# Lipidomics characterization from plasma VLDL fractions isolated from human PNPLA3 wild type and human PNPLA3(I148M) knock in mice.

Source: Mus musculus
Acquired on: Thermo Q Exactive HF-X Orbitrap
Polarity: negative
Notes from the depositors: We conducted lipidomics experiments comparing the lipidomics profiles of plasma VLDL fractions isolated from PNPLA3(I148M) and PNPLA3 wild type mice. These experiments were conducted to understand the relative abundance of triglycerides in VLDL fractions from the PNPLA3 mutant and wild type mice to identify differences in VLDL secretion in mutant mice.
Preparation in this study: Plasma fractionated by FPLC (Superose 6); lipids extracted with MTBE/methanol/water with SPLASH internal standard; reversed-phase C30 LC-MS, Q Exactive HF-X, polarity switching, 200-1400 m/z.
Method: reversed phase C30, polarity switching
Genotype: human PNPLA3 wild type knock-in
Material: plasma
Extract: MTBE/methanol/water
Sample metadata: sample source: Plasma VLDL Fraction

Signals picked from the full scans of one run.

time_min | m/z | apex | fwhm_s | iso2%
1.02 | 550.881 | 9.1e4 | 70 | -
1.02 | 220.871 | 6.5e4 | 5 | -
1.02 | 476.923 | 5.8e4 | 18 | -
1.03 | 494.872 | 2.3e5 | 12 | -
1.03 | 222.878 | 1.7e5 | 6 | -
1.03 | 458.914 | 1.5e5 | 13 | -
1.03 | 216.879 | 1.4e5 | 4 | -
1.03 | 460.911 | 1.4e5 | 13 | -
1.03 | 220.877 | 1.1e5 | 7 | -
1.03 | 474.927 | 9.9e4 | 13 | -
1.05 | 542.850 | 9.3e4 | 33 | -
1.05 | 512.881 | 8.8e4 | 14 | -
1.05 | 225.017 | 7.4e4 | 5 | -
1.06 | 496.869 | 1.7e5 | 15 | -
1.06 | 544.846 | 9.4e4 | 13 | -
1.06 | 490.878 | 5.9e4 | 11 | -
1.06 | 492.822 | 5.4e4 | 6 | -
1.08 | 244.908 | 2.1e5 | 12 | -
1.08 | 241.145 | 1.9e5 | 15 | -
1.08 | 508.888 | 1.4e5 | 17 | -
1.08 | 530.830 | 1.2e5 | 12 | -
1.08 | 365.140 | 6.1e4 | 10 | -
1.08 | 458.895 | 6.1e4 | 77 | -
1.09 | 246.906 | 2.2e5 | 11 | -
1.09 | 248.941 | 1.8e5 | 13 | -
1.09 | 259.098 | 1.0e5 | 8 | -
1.09 | 526.836 | 8.9e4 | 15 | -
1.09 | 225.007 | 7.6e4 | 11 | -
1.09 | 456.898 | 6.0e4 | 20 | -
1.11 | 528.833 | 1.2e5 | 14 | -
1.11 | 284.114 | 9.8e4 | 7 | -
1.11 | 500.907 | 7.3e4 | 12 | -
1.11 | 498.866 | 7.1e4 | 12 | -
1.11 | 568.893 | 6.9e4 | 15 | -
1.11 | 492.856 | 6.4e4 | 25 | -
1.11 | 442.895 | 5.9e4 | 9 | -
1.12 | 510.884 | 1.3e5 | 15 | -
1.12 | 249.009 | 1.0e5 | 7 | -
1.12 | 371.944 | 6.4e4 | 6 | -
1.14 | 351.125 | 2.2e5 | 6 | -
1.14 | 492.875 | 1.4e5 | 16 | -
1.14 | 255.066 | 1.2e5 | 12 | -
1.14 | 369.948 | 1.0e5 | 8 | -
1.14 | 341.095 | 8.7e4 | 7 | -
1.14 | 228.160 | 8.5e4 | 7 | -
1.14 | 457.167 | 5.6e4 | 5 | -
1.15 | 335.129 | 1.3e5 | 11 | -
1.15 | 238.072 | 1.1e5 | 8 | -
1.15 | 257.082 | 1.1e5 | 10 | -
1.15 | 306.106 | 6.9e4 | 8 | -
1.17 | 419.112 | 1.2e5 | 11 | -
1.17 | 623.246 | 9.1e4 | 12 | -
1.17 | 229.087 | 7.9e4 | 11 | -
1.17 | 552.943 | 6.3e4 | 22 | -
1.17 | 532.827 | 6.2e4 | 11 | -
1.17 | 363.124 | 6.1e4 | 8 | -
1.17 | 439.156 | 5.9e4 | 11 | -
1.17 | 207.831 | 5.9e4 | 17 | -
1.17 | 624.860 | 5.7e4 | 9 | -
1.19 | 525.154 | 6.0e4 | 10 | -
1.19 | 610.843 | 5.3e4 | 23 | -
1.20 | 517.203 | 2.0e5 | 15 | -
1.20 | 285.077 | 1.4e5 | 10 | -
1.20 | 363.913 | 9.2e4 | 10 | -
1.20 | 221.082 | 8.0e4 | 23 | -
1.20 | 223.886 | 6.4e4 | 10 | -
1.20 | 249.118 | 6.3e4 | 11 | -
1.22 | 325.939 | 8.3e4 | 4 | -
1.22 | 200.080 | 7.0e4 | 9 | -
1.22 | 275.100 | 5.4e4 | 18 | -
1.22 | 540.924 | 5.4e4 | 10 | -
1.23 | 323.942 | 1.4e5 | 8 | -
1.23 | 277.822 | 1.1e5 | 4 | -
1.23 | 258.135 | 8.5e4 | 6 | -
1.23 | 219.845 | 8.5e4 | 18 | -
1.23 | 249.964 | 7.9e4 | 13 | -
1.23 | 333.077 | 6.1e4 | 8 | -
1.23 | 362.919 | 5.6e4 | 8 | -
1.24 | 249.002 | 1.9e5 | 12 | -
1.24 | 243.180 | 6.0e4 | 9 | -
1.24 | 204.957 | 5.7e4 | 25 | -
1.24 | 334.117 | 5.7e4 | 11 | -
1.26 | 226.801 | 5.4e4 | 13 | -
1.27 | 265.072 | 9.7e4 | 26 | -
1.27 | 209.154 | 8.5e4 | 11 | -
1.30 | 253.145 | 1.3e5 | 12 | -
1.30 | 295.155 | 1.1e5 | 10 | -
1.30 | 249.153 | 7.8e4 | 6 | -
1.30 | 251.092 | 6.9e4 | 10 | -
1.30 | 224.803 | 6.1e4 | 30 | -
1.30 | 844.949 | 5.9e4 | 13 | -
1.32 | 448.043 | 2.2e5 | 12 | -
1.32 | 201.113 | 1.4e5 | 10 | -
1.32 | 248.730 | 1.0e5 | 18 | -
1.32 | 794.952 | 8.1e4 | 66 | -
1.33 | 536.975 | 7.0e4 | 9 | -
1.33 | 248.828 | 5.7e4 | 26 | -
1.37 | 297.985 | 6.6e4 | 11 | -
1.37 | 249.964 | 6.5e4 | 8 | -
1.37 | 534.932 | 5.4e4 | 8 | -
1.38 | 248.949 | 1.4e5 | 38 | -
1.38 | 236.106 | 1.3e5 | 9 | -
1.40 | 201.802 | 1.6e5 | 4 | -
1.40 | 283.856 | 1.2e5 | 9 | -
1.40 | 333.077 | 9.9e4 | 9 | -
1.40 | 221.155 | 7.9e4 | 12 | -
1.41 | 235.170 | 7.1e4 | 9 | -
1.41 | 215.051 | 6.1e4 | 6 | -
1.41 | 262.075 | 6.0e4 | 5 | -
1.42 | 224.979 | 1.0e5 | 19 | -
1.44 | 249.010 | 9.4e4 | 9 | -
1.44 | 212.979 | 6.2e4 | 26 | -
1.45 | 248.941 | 2.3e5 | 15 | -
1.45 | 238.008 | 1.6e5 | 262 | -
1.45 | 251.092 | 5.5e4 | 10 | -
1.47 | 242.083 | 2.3e5 | 8 | -
1.47 | 409.109 | 1.7e5 | 9 | -
1.47 | 523.102 | 1.4e5 | 8 | -
1.47 | 317.083 | 7.7e4 | 23 | -
1.48 | 249.964 | 5.9e4 | 10 | -
1.50 | 282.098 | 1.3e5 | 8 | -
1.50 | 221.801 | 5.8e4 | 45 | -
1.53 | 347.876 | 7.0e4 | 11 | -
1.53 | 346.860 | 5.4e4 | 15 | -
1.56 | 486.952 | 5.4e4 | 10 | -
1.57 | 249.002 | 1.6e5 | 13 | -
1.60 | 265.852 | 1.8e5 | 7 | -
1.60 | 232.932 | 1.7e5 | 7 | -
1.60 | 362.876 | 1.0e5 | 9 | -
1.60 | 250.981 | 9.3e4 | 13 | -
1.60 | 249.118 | 6.0e4 | 24 | -
1.60 | 456.898 | 5.8e4 | 19 | -
1.62 | 293.140 | 1.4e5 | 10 | -
1.62 | 266.152 | 6.8e4 | 10 | -
1.65 | 289.088 | 8.4e4 | 11 | -
1.65 | 304.915 | 6.5e4 | 18 | -
1.66 | 299.166 | 1.6e5 | 10 | -
1.66 | 261.121 | 6.5e4 | 44 | -
1.66 | 235.919 | 6.0e4 | 25 | -
1.66 | 224.803 | 5.7e4 | 18 | -
1.68 | 223.798 | 7.8e4 | 33 | -
1.68 | 229.038 | 6.3e4 | 56 | -
1.71 | 284.943 | 8.8e4 | 161 | -
1.74 | 224.981 | 9.7e4 | 30 | -
1.77 | 248.950 | 1.2e5 | 16 | -
1.77 | 346.860 | 5.4e4 | 26 | -
1.78 | 249.214 | 6.7e4 | 21 | -
1.80 | 272.899 | 6.0e4 | 28 | -
1.80 | 624.859 | 5.4e4 | 18 | -
1.83 | 297.985 | 5.5e4 | 13 | -
1.84 | 247.795 | 6.3e4 | 31 | -
1.86 | 250.981 | 5.3e4 | 13 | -
1.89 | 249.006 | 2.0e5 | 24 | -
1.89 | 362.141 | 6.1e4 | 13 | -
1.90 | 262.990 | 5.8e4 | 76 | -
1.92 | 212.979 | 6.1e4 | 34 | -
1.93 | 304.914 | 5.8e4 | 21 | -
1.93 | 315.254 | 5.4e4 | 6 | -
1.95 | 309.174 | 1.3e5 | 11 | -
1.98 | 230.956 | 8.1e4 | 132 | -
1.99 | 576.883 | 6.1e4 | 24 | -
2.04 | 460.138 | 1.2e5 | 11 | -
2.04 | 433.181 | 1.2e5 | 11 | -
2.04 | 248.731 | 9.6e4 | 12 | -
2.04 | 654.826 | 8.7e4 | 6 | -
2.04 | 417.152 | 8.0e4 | 11 | -
2.04 | 248.830 | 6.8e4 | 51 | -
2.04 | 428.961 | 6.1e4 | 12 | -
2.04 | 222.878 | 5.7e4 | 9 | -
2.05 | 552.942 | 6.7e4 | 13 | -
2.05 | 312.972 | 5.7e4 | 9 | -
2.10 | 248.896 | 2.3e5 | 9 | -
2.10 | 353.201 | 8.3e4 | 12 | -
2.10 | 656.823 | 6.3e4 | 17 | -
2.11 | 261.121 | 7.0e4 | 74 | -
2.11 | 242.177 | 6.7e4 | 27 | -
2.13 | 283.192 | 1.1e5 | 16 | -
2.14 | 256.955 | 1.1e5 | 81 | -
2.14 | 446.906 | 7.4e4 | 28 | -
2.16 | 346.997 | 6.0e4 | 12 | -
2.17 | 224.978 | 9.6e4 | 9 | -
2.19 | 204.957 | 6.1e4 | 53 | -
2.20 | 405.187 | 1.5e5 | 12 | -
2.20 | 640.810 | 5.6e4 | 6 | -
2.25 | 248.949 | 1.7e5 | 53 | -
2.25 | 224.981 | 8.0e4 | 5 | -
2.26 | 249.214 | 6.5e4 | 12 | -
2.26 | 235.919 | 5.7e4 | 59 | -
2.29 | 245.989 | 6.9e4 | 61 | -
2.29 | 244.056 | 5.4e4 | 18 | -
2.31 | 249.010 | 9.8e4 | 5 | -
2.31 | 304.914 | 5.5e4 | 5 | -
2.32 | 224.977 | 1.0e5 | 10 | -
2.35 | 222.898 | 5.3e4 | 12 | -
2.41 | 224.980 | 8.7e4 | 11 | -
2.41 | 640.811 | 6.4e4 | 11 | -
2.41 | 243.060 | 6.0e4 | 12 | -
2.45 | 540.923 | 6.1e4 | 11 | -
2.47 | 844.949 | 8.5e4 | 12 | -
2.47 | 552.942 | 6.7e4 | 23 | -
